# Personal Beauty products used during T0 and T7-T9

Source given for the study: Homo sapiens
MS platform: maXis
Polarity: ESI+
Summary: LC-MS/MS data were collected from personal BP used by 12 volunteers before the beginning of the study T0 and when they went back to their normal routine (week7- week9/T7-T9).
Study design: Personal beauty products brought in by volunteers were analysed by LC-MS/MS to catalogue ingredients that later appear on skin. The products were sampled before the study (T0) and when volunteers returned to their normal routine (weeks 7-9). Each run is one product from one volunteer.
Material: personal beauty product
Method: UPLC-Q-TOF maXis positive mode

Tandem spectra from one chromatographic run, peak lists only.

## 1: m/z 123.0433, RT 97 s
25-100%: 88.023; 90.955; 91.027; 97.033; 100.032; 102.037; 103.102; 111.040.

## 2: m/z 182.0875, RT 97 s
25-100%: 131.971; 138.071; 141.958; 158.976; 159.969; 163.083; 165.100. 0-25%: 97.965; 113.982; 123.042; 125.966; 142.968; 157.975; 163.965; 177.981.

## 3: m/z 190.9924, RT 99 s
25-100%: 83.092; 125.964; 149.965; 166.983; 167.976. 0-25%: 84.956; 140.003; 168.980.

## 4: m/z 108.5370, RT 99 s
25-100%: 87.006; 95.512; 98.515. 0-25%: 99.284; 101.810.

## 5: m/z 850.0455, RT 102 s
25-100%: 274.938; 295.937; 319.926; 462.003; 468.173; 471.961; 472.043; 482.008; 807.999; 808.396; 809.016; 810.007; 813.162. 0-25%: 212.912; 243.931; 255.987; 270.781; 289.942; 338.910; 431.960; 461.760; 478.953; 515.970; 567.937; 574.003; 574.479; 598.711; 635.965; 663.340; 675.986; 696.965; 703.325; 767.061; 808.656; 811.683.

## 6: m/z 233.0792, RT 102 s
25-100%: 97.104; 190.039; 217.145; 233.081. 0-25%: 146.080; 192.944; 204.998; 205.064; 217.025.

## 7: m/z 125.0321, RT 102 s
25-100%: 84.958; 125.033.

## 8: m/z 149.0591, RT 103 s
25-100%: 108.985; 149.062. 0-25%: 99.027.

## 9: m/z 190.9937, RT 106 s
25-100%: 110.963; 121.975; 125.992; 149.974; 166.978; 167.948; 167.978; 173.077; 174.009. 0-25%: 123.047; 126.988; 139.982; 146.982; 168.977; 172.197.

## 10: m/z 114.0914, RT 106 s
25-100%: 114.092. 0-25%: 87.043.

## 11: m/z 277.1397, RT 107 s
25-100%: 87.043; 144.993; 149.026; 161.102; 169.930; 174.075; 181.979; 183.099; 205.101; 231.930; 233.140; 234.955; 235.934; 277.137.

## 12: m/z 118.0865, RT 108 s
25-100%: 110.150; 118.085.

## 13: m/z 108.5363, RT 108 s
25-100%: 87.015; 89.508; 98.511.

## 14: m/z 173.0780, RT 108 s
25-100%: 96.961; 108.989; 119.084; 133.005; 148.980; 156.962; 163.030; 173.077.

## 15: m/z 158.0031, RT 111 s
25-100%: 98.956; 106.989; 116.973; 123.078; 125.006; 140.962; 141.955; 158.005.

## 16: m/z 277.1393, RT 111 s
25-100%: 88.042; 92.060; 163.096; 171.085; 191.085; 218.042; 221.116; 225.013; 234.130; 235.172; 235.974; 255.059. 0-25%: 141.836.

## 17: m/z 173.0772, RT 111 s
25-100%: 84.962; 88.014; 109.103; 129.016; 132.007; 133.974; 146.024; 155.107; 156.109; 157.092; 157.147; 173.078. 0-25%: 110.008.

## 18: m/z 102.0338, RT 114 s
25-100%: 88.025; 91.023. 0-25%: 85.026; 91.949.

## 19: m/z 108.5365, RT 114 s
25-100%: 96.513; 98.513. 0-25%: 88.998.

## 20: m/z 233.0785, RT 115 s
25-100%: 85.099; 113.961; 145.017; 152.951; 184.879; 196.952; 204.975; 217.149; 233.077.

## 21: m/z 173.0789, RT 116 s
25-100%: 139.115; 158.954; 173.080.

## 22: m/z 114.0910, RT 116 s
25-100%: 82.536; 114.090.

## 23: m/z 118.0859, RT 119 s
25-100%: 118.087. 0-25%: 98.958.

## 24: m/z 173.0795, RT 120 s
25-100%: 124.968; 133.965; 156.967; 173.077. 0-25%: 158.003.

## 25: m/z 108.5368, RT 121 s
25-100%: 76.510; 98.511; 98.618; 98.944. 0-25%: 87.833; 89.796.

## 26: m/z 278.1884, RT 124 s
25-100%: 117.068; 146.048; 150.100; 156.977; 174.078; 178.074; 190.053; 193.124; 203.090; 210.903; 221.114; 239.237; 251.080; 254.957; 274.919.

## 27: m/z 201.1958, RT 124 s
25-100%: 101.950; 137.138; 156.136; 157.152; 158.150; 161.993; 170.059; 173.155; 176.975; 177.976; 183.104; 186.955; 201.196. 0-25%: 144.013; 179.198.

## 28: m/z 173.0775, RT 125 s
25-100%: 84.960; 109.097; 115.995; 132.005; 150.015; 173.079.

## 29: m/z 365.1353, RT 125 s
25-100%: 149.026; 251.118; 253.085; 290.128; 305.913; 307.114; 331.275; 338.899; 363.247. 0-25%: 284.333.

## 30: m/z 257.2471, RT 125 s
25-100%: 117.094; 125.990; 136.924; 156.139; 172.134; 209.140; 213.005; 221.123; 257.247. 0-25%: 217.048; 223.159.
